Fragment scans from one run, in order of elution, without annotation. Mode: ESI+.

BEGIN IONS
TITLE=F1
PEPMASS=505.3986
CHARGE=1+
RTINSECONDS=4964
487.4425 100
496.9407 25
488.4029 23
283.1302 23
281.1003 22
445.3673 21
469.3603 18
417.2309 15
421.3240 12
379.3793 12
END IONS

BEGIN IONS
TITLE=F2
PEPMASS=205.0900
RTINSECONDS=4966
149.1678 100
163.1302 74
188.0958 58
187.2249 54
147.1580 45
159.1774 42
164.0705 29
145.1300 28
121.1059 10
152.1560 7
END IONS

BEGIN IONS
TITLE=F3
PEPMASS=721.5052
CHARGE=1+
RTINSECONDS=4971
703.6844 100
704.6691 72
661.5984 71
702.8838 43
595.4008 42
184.0540 41
660.6746 25
580.5625 16
705.6119 15
636.3243 14
END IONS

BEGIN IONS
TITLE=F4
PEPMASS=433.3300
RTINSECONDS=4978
320.9662 100
322.9445 73
275.1274 47
289.1538 41
415.4923 30
127.1539 29
416.3577 22
293.2183 16
307.2825 14
319.0748 12
END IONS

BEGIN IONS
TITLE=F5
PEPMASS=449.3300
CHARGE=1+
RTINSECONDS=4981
431.3451 100
290.1428 64
291.1839 55
141.0638 50
142.1637 40
289.1965 23
389.3380 21
432.3627 19
309.2083 18
85.1159 18
END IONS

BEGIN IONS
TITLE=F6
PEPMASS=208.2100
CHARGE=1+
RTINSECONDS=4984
166.1585 100
206.1896 65
124.1115 54
138.1272 52
END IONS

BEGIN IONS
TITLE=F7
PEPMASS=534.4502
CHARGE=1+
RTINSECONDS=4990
516.5643 100
517.4039 80
474.4062 29
475.6733 24
296.3472 21
476.4653 16
385.1579 15
498.5616 13
478.4986 9
473.4374 8
END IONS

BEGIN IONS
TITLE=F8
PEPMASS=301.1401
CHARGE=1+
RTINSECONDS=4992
241.2437 100
282.8052 98
243.1172 68
227.1610 61
255.3140 48
284.2601 48
245.1956 34
123.0788 31
111.1506 25
292.3586 23
END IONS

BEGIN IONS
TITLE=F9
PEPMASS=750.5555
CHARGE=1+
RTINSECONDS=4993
732.6440 100
364.2946 55
390.3325 44
626.7731 40
733.6277 27
652.6788 22
387.3462 22
392.4510 18
692.4724 16
663.5802 13
END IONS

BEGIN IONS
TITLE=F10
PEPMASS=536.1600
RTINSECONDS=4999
299.0607 100
281.0501 69
415.0350 60
149.0444 44
476.8686 18
359.0272 16
344.9752 13
221.0835 11
167.0549 11
503.1057 11
END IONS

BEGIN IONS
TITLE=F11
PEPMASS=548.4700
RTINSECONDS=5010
133.0860 100
120.9952 46
239.1542 43
171.1290 43
99.9270 41
382.7603 41
112.1200 39
112.1238 39
115.9793 36
END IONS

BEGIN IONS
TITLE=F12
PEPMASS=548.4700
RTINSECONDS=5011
531.4987 100
530.4912 97
475.5575 95
489.2346 31
490.4858 25
488.5124 19
471.5378 19
474.6803 14
421.6700 13
306.0759 12
END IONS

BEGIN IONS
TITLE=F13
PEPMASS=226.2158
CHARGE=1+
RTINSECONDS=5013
166.0764 100
167.1097 86
86.0616 50
100.0887 36
141.0861 28
208.1018 26
150.1379 23
209.1177 18
72.0622 9
123.0597 9
END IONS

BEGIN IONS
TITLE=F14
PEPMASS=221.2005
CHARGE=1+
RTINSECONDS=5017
203.1158 100
175.1415 16
161.1175 12
163.1096 12
179.1153 12
118.1017 11
133.1742 9
165.1016 9
204.1176 9
151.0747 8
END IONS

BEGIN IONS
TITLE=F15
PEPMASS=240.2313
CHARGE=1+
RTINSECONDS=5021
181.1877 100
100.1046 46
180.1564 25
164.1367 23
222.1924 21
223.1395 17
141.1722 11
198.1430 6
END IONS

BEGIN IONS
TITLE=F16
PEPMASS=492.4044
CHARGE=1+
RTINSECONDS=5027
474.3815 100
447.3104 70
475.4308 45
448.3132 12
434.3332 10
457.2622 10
484.0291 10
432.3396 9
450.4720 9
343.1270 9
END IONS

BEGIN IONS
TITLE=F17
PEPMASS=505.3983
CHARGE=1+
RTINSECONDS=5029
487.4359 100
496.9969 31
488.4641 22
445.4473 16
283.1057 15
447.3558 14
417.3343 13
281.1147 12
469.5497 9
444.8163 9
END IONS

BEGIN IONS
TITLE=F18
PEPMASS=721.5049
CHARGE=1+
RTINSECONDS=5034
184.0725 100
185.0766 14
343.0524 10
437.2007 7
123.1160 6
210.1095 5
371.1607 5
610.4647 4
480.2549 4
END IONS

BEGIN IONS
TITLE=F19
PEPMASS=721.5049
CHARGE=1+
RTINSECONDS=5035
703.7400 100
661.6201 62
705.6831 54
704.7043 48
702.8816 39
597.6047 38
685.6215 26
636.4799 22
184.2018 21
595.5597 21
END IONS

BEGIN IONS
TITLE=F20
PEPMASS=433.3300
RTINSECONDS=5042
98.9840 100
210.9493 15
208.9524 11
END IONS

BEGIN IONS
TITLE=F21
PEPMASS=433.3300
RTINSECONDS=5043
320.9214 100
322.9668 61
289.2374 44
415.4509 42
275.2703 42
127.1206 36
141.1042 30
416.2936 28
85.0732 17
293.2460 17
END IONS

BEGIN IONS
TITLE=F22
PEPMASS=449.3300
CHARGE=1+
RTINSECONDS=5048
431.3985 100
141.1616 80
290.1422 77
291.2033 73
389.2854 40
142.1198 37
85.0709 27
309.2274 25
289.1757 25
391.2896 22
END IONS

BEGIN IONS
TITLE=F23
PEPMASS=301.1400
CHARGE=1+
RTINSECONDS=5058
283.2431 100
255.2582 71
284.2335 70
282.2523 45
245.1333 27
203.1727 23
257.1682 23
259.2448 22
243.2762 21
165.2162 20
END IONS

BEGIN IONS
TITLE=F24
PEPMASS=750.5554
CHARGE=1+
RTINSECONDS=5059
732.7008 100
364.3138 76
390.3612 52
626.7296 51
733.6659 39
387.3968 30
392.4332 27
690.5840 24
692.8087 22
660.8385 18
END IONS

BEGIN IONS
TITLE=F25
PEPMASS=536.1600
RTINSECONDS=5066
299.0606 100
281.0501 67
149.0443 61
415.0349 35
344.9751 27
167.0549 16
359.0273 16
417.8554 12
221.0835 12
223.0626 10
END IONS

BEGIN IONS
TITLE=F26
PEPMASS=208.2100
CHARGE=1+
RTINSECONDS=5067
166.1585 100
END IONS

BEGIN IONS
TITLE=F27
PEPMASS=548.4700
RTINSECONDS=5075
120.9956 100
133.0849 61
529.3834 51
236.1444 48
243.2282 45
316.8066 43
478.8215 43
90.9880 40
157.0779 40
201.8738 39
END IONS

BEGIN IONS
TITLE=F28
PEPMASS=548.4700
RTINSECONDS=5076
530.5203 100
531.4735 100
475.3909 100
488.3677 23
489.3110 19
463.2872 11
471.4610 10
512.6003 10
460.4509 10
490.4377 9
END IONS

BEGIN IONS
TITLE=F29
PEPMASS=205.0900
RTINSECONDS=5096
149.0593 100
163.1327 63
188.1652 44
177.1522 35
164.0083 35
147.0566 30
145.1644 30
161.1459 26
109.0747 26
159.1011 21
END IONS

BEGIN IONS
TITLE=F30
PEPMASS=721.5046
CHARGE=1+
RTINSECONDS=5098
184.0726 100
185.0770 12
533.3745 5
371.1632 5
388.8848 5
299.8334 5
340.3106 4
702.9169 4
END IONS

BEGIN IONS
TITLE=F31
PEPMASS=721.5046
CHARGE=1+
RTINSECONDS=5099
703.6996 100
704.5603 50
661.7998 38
702.7637 35
184.1087 33
595.5277 30
636.0272 20
533.4910 19
677.6722 18
705.6077 17
END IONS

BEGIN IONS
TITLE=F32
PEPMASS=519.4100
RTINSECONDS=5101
501.5891 100
459.3605 33
502.5415 25
503.2572 14
461.3018 14
483.4936 12
437.3589 7
333.2806 7
445.5351 7
511.2279 7
END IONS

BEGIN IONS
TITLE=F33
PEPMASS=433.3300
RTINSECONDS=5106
98.9839 100
210.9492 27
208.9522 19
320.9170 4
149.0226 4
END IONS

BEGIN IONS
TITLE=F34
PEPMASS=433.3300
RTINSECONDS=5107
320.9257 100
322.9434 80
275.1342 45
289.1715 41
415.3912 32
416.2295 29
141.0784 27
127.1587 26
307.2544 15
293.2342 13
END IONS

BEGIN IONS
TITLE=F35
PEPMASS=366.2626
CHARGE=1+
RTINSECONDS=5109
348.2254 100
349.2750 50
306.2567 21
331.1578 19
307.1902 17
308.2373 10
324.2188 8
336.9247 7
321.1475 7
309.1498 7
END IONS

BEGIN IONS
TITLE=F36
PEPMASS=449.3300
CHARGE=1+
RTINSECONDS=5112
431.3737 100
291.1386 79
141.0765 55
290.1462 54
142.1615 41
432.2584 30
289.1713 26
433.1264 25
309.2953 23
85.1121 20
END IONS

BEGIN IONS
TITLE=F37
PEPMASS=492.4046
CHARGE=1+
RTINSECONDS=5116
447.4418 100
474.3980 84
475.4414 41
433.2711 26
434.3739 21
432.2888 18
343.2055 17
449.3242 14
457.3403 9
436.5255 9
END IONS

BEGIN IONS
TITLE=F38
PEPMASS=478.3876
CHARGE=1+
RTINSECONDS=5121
419.8513 100
360.8372 40
322.9135 35
304.9026 16
109.1010 8
263.8994 8
281.9153 5
418.8518 5
123.1164 5
106.8786 4
END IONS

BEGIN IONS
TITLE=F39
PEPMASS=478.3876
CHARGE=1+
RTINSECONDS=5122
460.3664 100
461.3869 69
419.2201 40
418.1755 34
393.0137 22
433.5076 17
420.1539 13
420.9529 12
443.3137 11
447.4819 9
END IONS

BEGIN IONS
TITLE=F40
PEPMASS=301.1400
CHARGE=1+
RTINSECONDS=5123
283.2962 100
284.2932 30
241.2329 27
189.1873 9
216.2032 8
138.9826 8
205.1959 7
201.1454 7
215.1944 6
212.0287 6
END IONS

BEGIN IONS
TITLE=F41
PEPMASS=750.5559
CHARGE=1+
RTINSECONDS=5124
732.6204 100
626.6047 84
733.4917 77
364.1993 69
387.3729 63
390.3517 63
707.6313 43
392.3047 26
690.4575 26
715.6899 24
END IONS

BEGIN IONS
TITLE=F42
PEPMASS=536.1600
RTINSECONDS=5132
299.0607 100
281.0502 67
415.0351 58
149.0444 45
359.0273 15
476.8687 15
344.9753 13
167.0549 11
223.0627 11
221.0836 11
END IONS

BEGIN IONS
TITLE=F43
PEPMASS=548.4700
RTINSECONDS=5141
530.4669 100
531.4914 84
475.3651 80
490.3720 24
539.6545 23
489.4804 20
488.5018 19
512.4219 15
476.1945 13
463.2861 12
END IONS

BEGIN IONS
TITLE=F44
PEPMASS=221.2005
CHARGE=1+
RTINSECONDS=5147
203.1200 100
179.0598 27
175.2104 24
118.1009 24
163.0870 22
204.0269 20
160.9586 19
165.1638 14
164.0601 11
177.1994 9
END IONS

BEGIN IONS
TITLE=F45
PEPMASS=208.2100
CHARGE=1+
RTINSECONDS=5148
166.1583 100
END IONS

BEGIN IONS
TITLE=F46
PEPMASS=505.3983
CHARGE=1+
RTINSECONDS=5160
487.5376 100
497.0004 45
283.1142 32
281.0899 28
445.4388 25
488.4787 21
429.3772 17
447.4636 15
431.3196 14
417.1192 13
END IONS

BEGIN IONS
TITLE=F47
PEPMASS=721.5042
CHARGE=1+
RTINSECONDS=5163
184.0725 100
185.0766 11
176.9964 5
106.8767 4
153.0995 4
405.1303 4
END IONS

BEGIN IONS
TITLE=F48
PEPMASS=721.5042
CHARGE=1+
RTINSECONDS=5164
703.1558 100
703.9323 72
661.5530 55
704.8119 51
595.4374 37
663.5323 29
184.1022 23
636.8269 21
705.6663 20
635.9565 19
END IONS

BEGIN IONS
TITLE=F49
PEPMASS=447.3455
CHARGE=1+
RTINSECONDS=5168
289.1364 100
141.1055 74
307.1866 31
85.0966 19
99.1012 17
288.0885 6
431.1414 6
148.9893 5
END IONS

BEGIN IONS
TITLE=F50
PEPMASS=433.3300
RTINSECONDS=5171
98.9839 100
210.9493 28
208.9522 19
END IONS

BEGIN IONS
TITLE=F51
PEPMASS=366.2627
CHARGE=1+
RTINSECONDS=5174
348.2658 100
349.2992 51
306.2410 23
324.3325 15
330.3024 15
307.2602 11
239.2853 9
321.2615 9
278.2071 9
292.1816 9
END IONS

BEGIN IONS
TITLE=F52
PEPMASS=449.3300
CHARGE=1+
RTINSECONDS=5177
431.4052 100
291.1624 68
290.1545 50
141.1414 42
142.1289 34
432.4264 26
85.0731 22
309.2979 20
389.3705 16
308.2894 16
END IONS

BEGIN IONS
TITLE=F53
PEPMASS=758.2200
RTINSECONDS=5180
184.0726 100
299.0605 23
359.0271 18
149.0443 17
281.0500 17
415.0349 11
355.0685 10
221.0835 9
341.0165 9
225.0422 8
END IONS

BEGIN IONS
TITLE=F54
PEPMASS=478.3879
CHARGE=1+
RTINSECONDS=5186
419.8514 100
360.8383 34
322.9138 31
304.9034 14
478.3861 8
418.8556 8
263.8996 7
END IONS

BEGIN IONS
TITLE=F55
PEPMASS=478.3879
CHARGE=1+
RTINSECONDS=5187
460.4627 100
461.3411 71
418.3481 30
420.1355 25
419.2229 24
459.6737 19
415.4045 16
442.4280 15
433.4313 12
421.2875 11
END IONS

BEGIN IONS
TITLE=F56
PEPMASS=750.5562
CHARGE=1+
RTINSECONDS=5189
732.7482 100
387.2906 48
626.6802 45
390.3541 34
364.3419 31
733.7925 16
707.6200 16
706.6292 15
690.5538 13
365.4150 13
END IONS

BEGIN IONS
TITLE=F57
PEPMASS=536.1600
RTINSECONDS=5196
299.0607 100
281.0501 68
149.0444 60
415.0350 33
344.9751 26
167.0548 15
359.0272 15
417.8557 12
221.0836 12
223.0627 9
END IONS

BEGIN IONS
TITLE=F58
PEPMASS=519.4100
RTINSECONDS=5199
501.4283 100
502.4451 24
459.3366 23
461.3872 17
281.2047 11
503.3268 11
483.5691 10
510.7052 7
457.4175 7
435.4722 7
END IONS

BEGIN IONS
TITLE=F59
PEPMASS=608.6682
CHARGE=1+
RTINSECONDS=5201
590.7717 100
591.7509 55
352.4363 26
296.3560 22
552.4115 5
END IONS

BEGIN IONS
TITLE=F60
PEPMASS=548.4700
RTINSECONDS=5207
475.4511 100
530.5407 82
531.4626 68
488.4538 21
474.8169 16
471.3950 16
529.7437 15
489.3698 15
490.3651 14
540.2061 13
END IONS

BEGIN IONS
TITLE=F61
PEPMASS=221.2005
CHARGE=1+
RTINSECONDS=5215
203.1107 100
179.2236 27
193.2248 20
118.1380 17
175.1496 14
163.1768 12
161.1780 10
164.8004 10
151.1002 9
177.1295 7
END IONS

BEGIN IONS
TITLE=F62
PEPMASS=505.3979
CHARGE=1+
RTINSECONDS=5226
487.4073 100
445.4282 39
488.3965 22
497.2441 16
283.1797 16
496.4697 16
469.4078 14
421.3456 13
417.4138 12
281.0950 11
END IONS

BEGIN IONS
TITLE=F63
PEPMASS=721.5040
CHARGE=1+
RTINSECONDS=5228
184.0726 100
185.0760 9
469.1842 7
146.9800 6
97.1014 6
123.0402 6
554.6075 5
258.7709 5
109.1006 5
124.9551 5
END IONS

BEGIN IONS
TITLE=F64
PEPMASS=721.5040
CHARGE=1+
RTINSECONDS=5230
703.6390 100
704.5044 72
661.4658 44
637.2484 28
702.8771 27
663.4915 27
184.0518 26
705.5927 19
597.7363 18
595.4860 17
END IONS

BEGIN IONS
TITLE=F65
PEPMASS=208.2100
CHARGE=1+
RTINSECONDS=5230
166.1585 100
END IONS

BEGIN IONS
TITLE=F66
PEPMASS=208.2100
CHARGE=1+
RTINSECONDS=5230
190.2065 100
166.1984 48
176.2112 16
181.1678 14
136.1795 13
163.1819 11
132.1252 11
138.9176 10
165.1690 9
179.2044 8
END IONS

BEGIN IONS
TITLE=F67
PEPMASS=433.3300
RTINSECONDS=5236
98.9839 100
210.9492 27
208.9522 22
320.9183 5
END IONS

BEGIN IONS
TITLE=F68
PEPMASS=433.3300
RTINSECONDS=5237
320.9439 100
322.9222 81
275.1857 56
415.3741 48
289.1463 43
416.2498 38
127.0700 30
141.0521 27
85.0852 18
293.0266 15
END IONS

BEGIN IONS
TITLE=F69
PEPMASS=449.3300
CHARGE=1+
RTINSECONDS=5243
431.4133 100
290.2722 74
291.1667 71
141.1134 56
142.1400 34
309.2258 32
289.3239 22
432.3456 22
85.0823 20
389.3403 20
END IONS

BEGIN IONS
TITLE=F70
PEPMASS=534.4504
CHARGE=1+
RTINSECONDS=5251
516.3611 100
517.4352 92
474.4617 55
476.3362 34
498.8502 28
385.2513 26
525.6626 19
473.6870 17
490.1617 15
450.0087 14
END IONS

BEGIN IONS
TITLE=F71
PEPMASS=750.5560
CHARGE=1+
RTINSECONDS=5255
732.6187 100
690.7556 53
733.5991 39
390.4296 39
364.3989 34
626.6879 26
361.3093 23
706.9064 22
387.2234 20
665.2136 18
END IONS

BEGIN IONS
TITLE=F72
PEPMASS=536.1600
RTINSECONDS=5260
299.0606 100
281.0500 68
415.0348 58
149.0443 44
476.8682 17
359.0271 15
344.9749 13
167.0548 11
503.1055 10
221.0835 10
END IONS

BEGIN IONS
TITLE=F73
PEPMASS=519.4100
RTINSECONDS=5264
501.3913 100
502.2798 40
459.3549 29
503.1310 27
461.3690 27
483.4416 12
431.2871 12
477.3643 9
460.4055 9
457.4828 7
END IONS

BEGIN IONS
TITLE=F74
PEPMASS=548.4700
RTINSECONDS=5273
531.3625 100
475.4729 99
530.4698 91
489.4720 21
513.4164 19
488.7057 17
487.9361 15
471.4463 15
490.3839 13
361.2866 11
END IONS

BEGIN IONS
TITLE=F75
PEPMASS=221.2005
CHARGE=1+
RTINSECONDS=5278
203.1287 100
118.1126 29
193.1574 25
163.1313 25
161.1343 18
185.1604 13
179.1140 11
204.0894 9
164.1165 8
123.1397 8
END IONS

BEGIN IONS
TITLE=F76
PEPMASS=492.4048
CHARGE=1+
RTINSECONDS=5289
447.3617 100
474.4108 70
475.3341 50
434.3234 19
433.3891 17
432.3317 17
456.4770 13
446.4604 12
457.4156 11
411.2046 10
END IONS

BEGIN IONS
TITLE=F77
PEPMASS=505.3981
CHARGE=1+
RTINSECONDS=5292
487.4283 100
496.9431 23
445.3574 21
283.0482 19
488.4453 19
447.2792 19
469.4274 13
282.0341 12
355.1060 11
461.3148 10
END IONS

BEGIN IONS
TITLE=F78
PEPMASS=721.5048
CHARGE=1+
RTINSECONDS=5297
703.6868 100
704.6204 71
661.5742 55
702.9872 37
184.0559 36
595.4376 28
663.6320 26
705.7920 22
685.8047 22
597.6323 20
END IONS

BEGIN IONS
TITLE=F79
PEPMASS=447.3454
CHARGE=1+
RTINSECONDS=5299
289.0757 100
141.0822 72
307.1773 29
85.0821 20
99.0675 15
149.0164 6
431.1646 6
END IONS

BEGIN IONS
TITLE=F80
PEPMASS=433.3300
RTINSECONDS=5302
98.9839 100
210.9494 26
208.9522 19
320.9172 5
END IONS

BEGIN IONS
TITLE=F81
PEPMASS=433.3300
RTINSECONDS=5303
320.9543 100
322.9426 81
289.2092 49
275.0924 42
141.1122 38
415.3483 32
416.3326 31
319.0175 18
307.2722 13
293.1544 13
END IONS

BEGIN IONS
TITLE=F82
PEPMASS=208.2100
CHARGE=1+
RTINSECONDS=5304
166.1584 100
152.1426 86
138.1271 78
206.1902 78
179.1299 67
END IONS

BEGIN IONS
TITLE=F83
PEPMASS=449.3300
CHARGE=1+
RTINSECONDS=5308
431.3389 100
291.1073 77
141.0828 55
290.1135 55
432.2325 48
142.0902 46
289.0798 36
309.2281 32
391.4361 18
99.1045 18
END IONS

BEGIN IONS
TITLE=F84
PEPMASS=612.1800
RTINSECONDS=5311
357.0660 100
355.0686 65
356.0690 38
285.0085 38
221.0834 37
149.0444 33
287.0058 27
299.0605 25
239.0936 21
402.9809 18
END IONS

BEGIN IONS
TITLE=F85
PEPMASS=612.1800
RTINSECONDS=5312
357.0399 100
355.0580 58
356.1193 42
595.3309 14
579.1557 12
373.0761 8
594.5353 8
357.8828 6
221.0570 6
593.8792 6
END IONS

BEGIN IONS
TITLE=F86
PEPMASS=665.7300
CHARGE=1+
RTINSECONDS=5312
665.7341 100
352.3922 10
353.3958 5
647.7249 4
646.7200 4
356.3869 1
357.3906 1
END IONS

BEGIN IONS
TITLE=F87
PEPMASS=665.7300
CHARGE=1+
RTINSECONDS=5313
609.4805 100
647.8127 79
646.8285 42
648.7526 26
608.4839 19
553.4579 13
630.6675 11
605.5463 9
607.6312 7
311.2954 7
END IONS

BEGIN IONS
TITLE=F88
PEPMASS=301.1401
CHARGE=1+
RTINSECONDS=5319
283.1884 100
284.2557 32
282.3481 31
245.2002 28
241.1897 27
255.2045 27
217.2025 15
186.9642 15
199.2358 13
215.1507 13
END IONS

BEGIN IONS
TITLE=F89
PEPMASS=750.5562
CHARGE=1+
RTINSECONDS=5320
732.6411 100
364.3563 92
390.3279 65
652.7161 63
733.4301 50
626.6243 39
715.7471 37
734.2252 33
720.7812 31
392.3211 29
END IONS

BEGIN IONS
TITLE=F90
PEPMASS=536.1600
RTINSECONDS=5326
299.0608 100
281.0502 69
415.0352 58
149.0444 44
476.8688 18
359.0273 17
344.9753 12
503.1061 11
167.0549 11
341.0166 10
END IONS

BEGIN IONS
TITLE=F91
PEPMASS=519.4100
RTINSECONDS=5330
501.4898 100
459.3568 36
281.1139 19
503.2360 18
461.3645 16
502.3827 15
443.2837 12
477.3469 11
445.3817 7
435.0063 5
END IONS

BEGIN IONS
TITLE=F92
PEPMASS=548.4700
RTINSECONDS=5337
133.0854 100
120.9949 73
490.3371 61
321.0258 45
177.1095 42
480.5056 40
202.7664 38
443.4315 36
497.6875 35
330.9909 33
END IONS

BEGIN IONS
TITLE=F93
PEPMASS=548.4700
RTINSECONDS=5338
475.4215 100
531.4251 89
530.4479 88
490.3959 26
488.4181 20
361.0666 17
512.3727 16
463.1909 13
489.3163 12
518.5272 10
END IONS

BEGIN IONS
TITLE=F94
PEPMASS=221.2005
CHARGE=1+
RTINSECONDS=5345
203.2324 100
165.1283 32
118.1011 27
161.0165 22
204.0645 18
193.1508 17
179.1029 16
185.2014 10
175.0672 9
163.0647 8
END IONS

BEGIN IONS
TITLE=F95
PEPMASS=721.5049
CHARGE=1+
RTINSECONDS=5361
703.8339 100
704.6343 53
661.6366 40
595.4753 28
702.8755 25
705.5538 21
660.6738 19
686.5164 17
606.6392 17
663.7399 16
END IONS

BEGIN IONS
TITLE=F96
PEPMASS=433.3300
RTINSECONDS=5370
320.9162 100
322.9575 87
289.0609 58
275.0911 49
415.3884 44
141.1816 33
416.2980 28
127.1300 22
293.3039 18
85.0801 18
END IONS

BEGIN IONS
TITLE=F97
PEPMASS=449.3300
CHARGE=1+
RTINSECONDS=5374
431.3907 100
291.1379 67
290.1700 64
289.2489 43
141.0814 42
142.1696 32
85.0596 27
309.2383 27
433.0807 27
389.3293 24
END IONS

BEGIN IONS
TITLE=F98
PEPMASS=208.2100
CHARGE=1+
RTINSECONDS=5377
166.1582 100
206.1900 97
138.1271 67
152.1426 62
124.1113 56
179.1302 51
166.1225 48
136.1118 47
179.1653 46
END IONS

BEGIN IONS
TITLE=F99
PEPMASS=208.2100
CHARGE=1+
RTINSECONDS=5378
190.1079 100
191.1467 50
182.1970 41
180.2309 38
133.1719 30
166.9654 29
150.1757 26
168.0412 19
101.1050 11
179.2131 9
END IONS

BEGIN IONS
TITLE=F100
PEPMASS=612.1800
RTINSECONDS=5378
357.0658 100
355.0685 60
356.0689 40
221.0835 22
149.0443 15
239.0938 14
417.0328 12
285.0085 12
299.0602 12
223.0799 10
END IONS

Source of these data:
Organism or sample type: Homo sapiens
Acquired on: LTQ Orbitrap Velos
Study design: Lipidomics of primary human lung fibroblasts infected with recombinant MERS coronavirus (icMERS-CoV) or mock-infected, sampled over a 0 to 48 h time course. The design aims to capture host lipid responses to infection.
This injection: method: lipidomics LC-MS/MS, HSST3 column, positive mode; treatment: mock infection (control); time: 36 h; material: primary lung fibroblasts
Project: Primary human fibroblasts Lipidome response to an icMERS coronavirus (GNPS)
